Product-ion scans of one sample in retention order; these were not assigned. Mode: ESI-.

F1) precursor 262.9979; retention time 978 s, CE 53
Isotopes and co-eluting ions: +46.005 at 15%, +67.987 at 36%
[100.058, 100];[87.054, 34];[112.579, 29];[107.450, 29];[122.072, 29]

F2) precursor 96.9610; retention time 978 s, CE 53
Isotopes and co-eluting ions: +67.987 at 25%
[96.961, 100];[79.958, 44];[78.959, 26];[91.991, 8]

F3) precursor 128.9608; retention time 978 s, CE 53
[84.944, 100];[91.993, 13];[105.568, 9];[57.495, 8];[81.130, 7];[76.790, 7];[81.510, 6];[54.998, 6];[57.208, 6]

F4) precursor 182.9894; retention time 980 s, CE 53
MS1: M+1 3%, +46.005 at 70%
[68.996, 100];[112.987, 25]

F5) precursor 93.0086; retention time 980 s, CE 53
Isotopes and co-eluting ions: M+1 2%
[93.010, 100];[60.284, 54];[66.476, 46]

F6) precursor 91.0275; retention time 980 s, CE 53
[88.404, 100];[77.903, 98];[54.378, 90];[57.268, 89]

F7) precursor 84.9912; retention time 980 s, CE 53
[84.991, 100];[75.972, 20];[68.436, 20];[62.025, 18]

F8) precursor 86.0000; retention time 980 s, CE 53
[86.000, 100];[70.519, 16];[57.335, 15];[72.471, 15];[57.125, 14];[66.419, 13]

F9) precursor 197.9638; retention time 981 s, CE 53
[61.988, 100];[68.996, 25];[103.978, 7];[112.987, 7];[91.993, 6];[144.930, 5]

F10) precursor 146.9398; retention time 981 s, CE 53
[61.988, 100]

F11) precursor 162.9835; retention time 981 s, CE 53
[100.058, 100];[72.034, 30];[145.051, 26];[87.054, 21];[118.082, 15];[86.046, 15];[71.046, 11];[75.013, 10];[61.988, 7];[116.066, 4]

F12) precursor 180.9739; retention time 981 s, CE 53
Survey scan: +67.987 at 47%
[167.809, 100];[91.990, 98];[65.068, 95];[73.084, 80]

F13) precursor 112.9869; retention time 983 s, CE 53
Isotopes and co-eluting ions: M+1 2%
[68.996, 100];[112.987, 4]

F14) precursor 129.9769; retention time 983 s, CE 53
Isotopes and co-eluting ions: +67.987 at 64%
[61.988, 100]

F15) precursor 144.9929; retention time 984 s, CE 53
[80.996, 100];[78.966, 33];[93.054, 27]

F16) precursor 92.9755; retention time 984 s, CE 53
[65.015, 100];[71.981, 47];[72.243, 44]

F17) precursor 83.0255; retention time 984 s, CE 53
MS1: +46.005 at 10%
[83.026, 100];[70.486, 9];[72.118, 8];[65.244, 8];[55.791, 8];[66.058, 8];[59.240, 7]

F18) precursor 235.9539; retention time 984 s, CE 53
[61.988, 100];[64.011, 8];[91.990, 8];[115.918, 7]

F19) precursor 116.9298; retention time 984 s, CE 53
[99.927, 100];[116.930, 53];[91.991, 45]

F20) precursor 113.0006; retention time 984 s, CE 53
[68.996, 100]

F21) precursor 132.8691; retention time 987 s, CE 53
[132.869, 100];[68.996, 58];[112.987, 12];[91.993, 9];[94.052, 6];[126.857, 6];[66.089, 5]

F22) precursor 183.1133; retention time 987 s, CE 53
[68.996, 100];[112.987, 29];[138.095, 5]

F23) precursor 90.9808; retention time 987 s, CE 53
[84.746, 100];[65.620, 86];[57.777, 86];[51.343, 79]

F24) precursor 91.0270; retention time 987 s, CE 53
[51.850, 100];[51.073, 94]

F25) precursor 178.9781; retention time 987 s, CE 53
[84.991, 100];[93.935, 11];[68.026, 9];[79.007, 9]

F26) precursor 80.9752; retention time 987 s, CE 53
[57.819, 100];[52.218, 96];[52.407, 89];[68.774, 86]

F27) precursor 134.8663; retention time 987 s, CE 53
[134.867, 100];[128.366, 8];[115.786, 8];[69.962, 7];[72.346, 7]

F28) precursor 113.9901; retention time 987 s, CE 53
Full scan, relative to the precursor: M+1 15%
[68.996, 100];[69.999, 88];[91.992, 34];[83.901, 31]

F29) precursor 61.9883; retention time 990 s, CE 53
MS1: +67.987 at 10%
[61.988, 100]

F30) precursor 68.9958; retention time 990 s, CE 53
[69.009, 100]

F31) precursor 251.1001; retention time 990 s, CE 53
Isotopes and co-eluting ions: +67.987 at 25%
[138.095, 100];[183.114, 18];[91.991, 9];[158.005, 7];[51.899, 6]

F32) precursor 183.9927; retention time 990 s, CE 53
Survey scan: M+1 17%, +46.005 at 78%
[68.996, 100];[69.999, 55];[113.990, 20];[118.990, 7];[112.987, 6];[107.905, 6];[140.169, 6];[156.065, 6];[120.125, 6];[84.901, 6]

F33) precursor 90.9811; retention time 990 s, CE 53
[80.818, 100];[59.640, 91];[58.823, 76];[57.343, 75];[59.671, 70]

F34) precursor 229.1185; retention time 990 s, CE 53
[68.996, 100];[112.987, 32];[182.990, 8]

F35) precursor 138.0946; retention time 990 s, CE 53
[87.964, 100];[55.334, 81];[67.267, 79];[80.320, 76];[60.476, 74];[65.998, 72];[56.365, 71];[56.905, 69]

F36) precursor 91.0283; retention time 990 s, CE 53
[54.442, 100];[84.694, 99];[75.755, 99];[78.479, 89];[64.681, 84];[50.241, 74];[60.270, 73]

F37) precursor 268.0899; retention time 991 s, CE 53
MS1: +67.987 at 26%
[61.988, 100];[91.990, 13];[132.005, 7];[103.887, 7];[51.994, 6]

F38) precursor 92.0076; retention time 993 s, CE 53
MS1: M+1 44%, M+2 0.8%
[54.208, 100];[56.924, 98]

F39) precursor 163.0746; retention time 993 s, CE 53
[100.058, 100];[163.075, 75];[72.034, 33];[86.046, 22];[87.054, 21];[145.051, 20];[71.046, 15];[61.988, 14];[91.993, 11];[118.082, 10]

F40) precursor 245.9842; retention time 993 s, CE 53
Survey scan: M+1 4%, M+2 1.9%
[61.988, 100]

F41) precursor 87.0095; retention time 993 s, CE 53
[87.010, 100];[82.354, 50];[72.020, 41];[79.290, 40];[75.510, 39];[82.775, 36];[56.524, 35];[53.087, 31]

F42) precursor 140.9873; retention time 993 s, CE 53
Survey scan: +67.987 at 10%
[76.970, 100];[68.996, 89];[118.018, 77];[80.993, 62]

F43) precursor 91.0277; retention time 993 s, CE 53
[67.678, 100];[87.239, 97];[89.308, 85]

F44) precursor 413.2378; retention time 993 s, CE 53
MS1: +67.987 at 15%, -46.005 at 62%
[138.095, 100];[183.114, 23];[378.848, 17];[70.032, 17];[91.988, 16];[180.899, 16];[101.952, 14]

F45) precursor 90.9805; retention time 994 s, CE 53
[63.759, 100];[55.507, 93];[53.791, 89]

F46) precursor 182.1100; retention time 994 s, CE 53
[68.996, 100];[112.987, 21];[137.091, 13];[154.656, 6];[64.123, 5];[153.297, 5];[66.107, 5]

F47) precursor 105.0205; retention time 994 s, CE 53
[59.014, 100];[57.458, 10];[53.796, 9];[51.065, 8]

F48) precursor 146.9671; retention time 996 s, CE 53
[61.988, 100]

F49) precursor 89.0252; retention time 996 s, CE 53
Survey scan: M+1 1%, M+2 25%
[89.025, 100];[71.014, 4];[86.540, 4];[61.274, 3];[50.142, 3];[51.776, 3];[63.954, 3]

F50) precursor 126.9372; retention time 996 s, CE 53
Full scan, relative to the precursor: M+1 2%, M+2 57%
[82.947, 100];[91.989, 8];[91.995, 5];[59.007, 5]

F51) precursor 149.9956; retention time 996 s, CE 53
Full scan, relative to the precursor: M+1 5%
[91.990, 100];[63.565, 74]

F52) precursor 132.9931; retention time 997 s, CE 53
[68.996, 100];[91.989, 37];[91.994, 27];[112.987, 18];[128.167, 17]

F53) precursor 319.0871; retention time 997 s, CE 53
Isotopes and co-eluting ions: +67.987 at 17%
[138.095, 100];[142.415, 29];[136.713, 28];[97.379, 27];[60.359, 23];[50.906, 22]

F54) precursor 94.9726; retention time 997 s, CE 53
[91.992, 100];[51.413, 37];[88.272, 36];[50.940, 35]

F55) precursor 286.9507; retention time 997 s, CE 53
[68.996, 100];[151.032, 13];[91.989, 12];[84.081, 11];[106.890, 11];[84.070, 10];[85.024, 10];[53.897, 10];[51.077, 9]

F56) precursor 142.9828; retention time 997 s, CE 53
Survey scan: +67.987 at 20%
[91.991, 100];[112.124, 94];[139.864, 93];[73.916, 80]

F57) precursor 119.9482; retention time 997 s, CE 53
[61.988, 100];[91.991, 20];[57.955, 16];[81.372, 15]

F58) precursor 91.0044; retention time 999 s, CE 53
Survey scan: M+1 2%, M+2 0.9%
[58.156, 100];[77.000, 97];[71.091, 95];[61.532, 91]

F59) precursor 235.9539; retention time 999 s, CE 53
[61.988, 100]

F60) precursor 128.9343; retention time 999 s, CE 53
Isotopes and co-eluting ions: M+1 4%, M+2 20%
[84.944, 100];[91.993, 18];[113.383, 8];[109.277, 8]

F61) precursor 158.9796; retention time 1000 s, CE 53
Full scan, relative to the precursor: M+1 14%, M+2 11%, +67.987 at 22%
[102.990, 100];[130.985, 69];[68.996, 34];[151.646, 16];[62.304, 16];[110.444, 13];[76.679, 13];[56.224, 13];[68.660, 12]

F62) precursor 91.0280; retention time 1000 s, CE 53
[70.443, 100];[62.186, 91];[59.774, 91];[57.133, 82]

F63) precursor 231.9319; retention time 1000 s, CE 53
[99.927, 100];[61.988, 72];[122.013, 29];[112.997, 25];[57.036, 23]

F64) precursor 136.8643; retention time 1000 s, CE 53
[136.864, 100];[93.035, 51];[91.990, 48];[91.995, 20];[79.958, 17]

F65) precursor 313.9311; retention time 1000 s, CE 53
[61.988, 100];[91.992, 12];[164.965, 7];[67.054, 7]

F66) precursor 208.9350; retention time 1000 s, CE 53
[68.996, 100];[91.993, 44];[119.109, 39];[80.909, 30]

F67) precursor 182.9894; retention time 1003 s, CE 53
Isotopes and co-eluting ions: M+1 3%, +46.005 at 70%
[68.996, 100];[112.987, 27]

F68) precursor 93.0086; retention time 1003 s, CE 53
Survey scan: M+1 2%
[93.010, 100];[65.015, 47];[88.779, 38]

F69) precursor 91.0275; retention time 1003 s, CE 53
[83.839, 100];[51.399, 97];[67.536, 97]

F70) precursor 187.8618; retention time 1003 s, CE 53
[61.988, 100];[141.869, 45];[159.880, 35];[91.992, 18];[150.103, 9]

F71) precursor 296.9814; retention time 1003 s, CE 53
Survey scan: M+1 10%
[68.996, 100];[112.987, 23];[214.915, 22];[184.211, 15]

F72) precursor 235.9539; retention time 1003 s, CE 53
[61.988, 100];[91.991, 7];[56.021, 7];[50.956, 6]

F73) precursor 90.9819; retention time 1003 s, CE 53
[70.313, 100];[75.284, 95];[70.732, 92];[63.298, 88];[50.339, 78];[57.233, 76];[70.317, 74]

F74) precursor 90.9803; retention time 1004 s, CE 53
[59.985, 100];[60.199, 83];[79.040, 81];[52.530, 79];[79.018, 79]

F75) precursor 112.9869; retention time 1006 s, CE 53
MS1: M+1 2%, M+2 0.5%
[68.996, 100];[112.987, 4]

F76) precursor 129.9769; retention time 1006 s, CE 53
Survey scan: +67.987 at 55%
[61.988, 100]

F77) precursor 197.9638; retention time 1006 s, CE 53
[61.988, 100];[68.996, 28];[103.978, 7];[100.451, 4]

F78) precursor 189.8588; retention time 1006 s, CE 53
[61.988, 100];[161.877, 37];[143.867, 35];[91.992, 10]

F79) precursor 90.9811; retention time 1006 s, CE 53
[79.747, 100];[73.096, 94];[71.472, 92];[65.379, 87];[71.565, 85];[79.399, 84];[55.997, 83];[53.400, 80];[51.902, 77]

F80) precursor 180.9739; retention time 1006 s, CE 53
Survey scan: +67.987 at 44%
[92.921, 100];[83.026, 94];[68.996, 55];[98.011, 54];[162.033, 49]

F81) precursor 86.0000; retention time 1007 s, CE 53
[86.000, 100];[78.037, 25];[83.796, 20];[84.168, 20];[80.936, 18];[66.193, 18];[61.573, 16]

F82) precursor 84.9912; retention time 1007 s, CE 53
[84.991, 100];[60.532, 18];[53.422, 18];[66.866, 18];[53.084, 17];[53.619, 15]

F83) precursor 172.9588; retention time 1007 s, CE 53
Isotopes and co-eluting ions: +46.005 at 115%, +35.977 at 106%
[154.949, 100];[76.970, 30];[91.992, 12];[61.988, 9];[172.959, 8]

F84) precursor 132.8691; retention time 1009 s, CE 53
[132.869, 100];[68.996, 52];[112.987, 9];[91.993, 8];[68.961, 5]

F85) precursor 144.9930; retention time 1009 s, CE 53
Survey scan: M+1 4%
[80.996, 100];[119.541, 29];[75.837, 26];[64.627, 25];[64.851, 25];[54.178, 23];[69.143, 23];[57.121, 23];[51.564, 19]

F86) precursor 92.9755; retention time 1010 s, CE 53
[65.014, 100];[51.679, 66]

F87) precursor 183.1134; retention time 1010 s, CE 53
[68.996, 100];[112.987, 27]

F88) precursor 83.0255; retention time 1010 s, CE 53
[83.026, 100];[67.932, 10];[64.797, 9];[66.497, 9]

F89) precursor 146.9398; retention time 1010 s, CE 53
[61.988, 100]

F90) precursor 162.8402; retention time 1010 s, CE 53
[61.988, 100];[100.058, 85];[162.841, 82];[118.994, 60];[91.990, 30];[154.129, 29];[87.054, 28];[77.878, 26];[79.941, 25]

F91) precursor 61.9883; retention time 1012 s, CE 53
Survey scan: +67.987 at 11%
[61.988, 100]

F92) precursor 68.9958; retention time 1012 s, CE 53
[61.030, 100];[58.806, 92]

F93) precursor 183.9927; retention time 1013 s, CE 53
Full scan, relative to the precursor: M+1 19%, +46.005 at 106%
[68.996, 100];[69.999, 40];[113.990, 17];[112.987, 9];[153.175, 5];[57.968, 5]

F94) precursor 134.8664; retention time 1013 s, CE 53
[134.867, 100];[72.471, 5];[62.080, 4]

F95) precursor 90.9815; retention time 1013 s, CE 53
[53.531, 100];[82.702, 100];[56.675, 95]

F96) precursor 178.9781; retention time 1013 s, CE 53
[84.991, 100];[64.180, 8];[90.233, 8];[61.048, 7];[51.399, 7];[63.668, 7]

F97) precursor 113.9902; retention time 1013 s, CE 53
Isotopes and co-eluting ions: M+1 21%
[69.999, 100];[68.996, 95];[91.989, 44]

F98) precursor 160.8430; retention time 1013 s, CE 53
[160.844, 100];[119.012, 44];[71.157, 39];[104.451, 39];[66.166, 37];[67.076, 37];[84.546, 36];[55.754, 32];[52.274, 31]

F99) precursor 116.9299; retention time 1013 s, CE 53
[99.927, 100];[116.930, 74];[67.529, 29];[79.844, 28];[65.014, 25];[62.506, 25];[54.637, 22]

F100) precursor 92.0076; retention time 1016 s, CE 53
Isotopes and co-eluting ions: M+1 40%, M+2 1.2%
[74.565, 100];[62.663, 84];[59.441, 83];[51.837, 79];[64.241, 77]

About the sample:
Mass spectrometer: Thermo Q Exactive Orbitrap
Sample: run type: blank
Dataset: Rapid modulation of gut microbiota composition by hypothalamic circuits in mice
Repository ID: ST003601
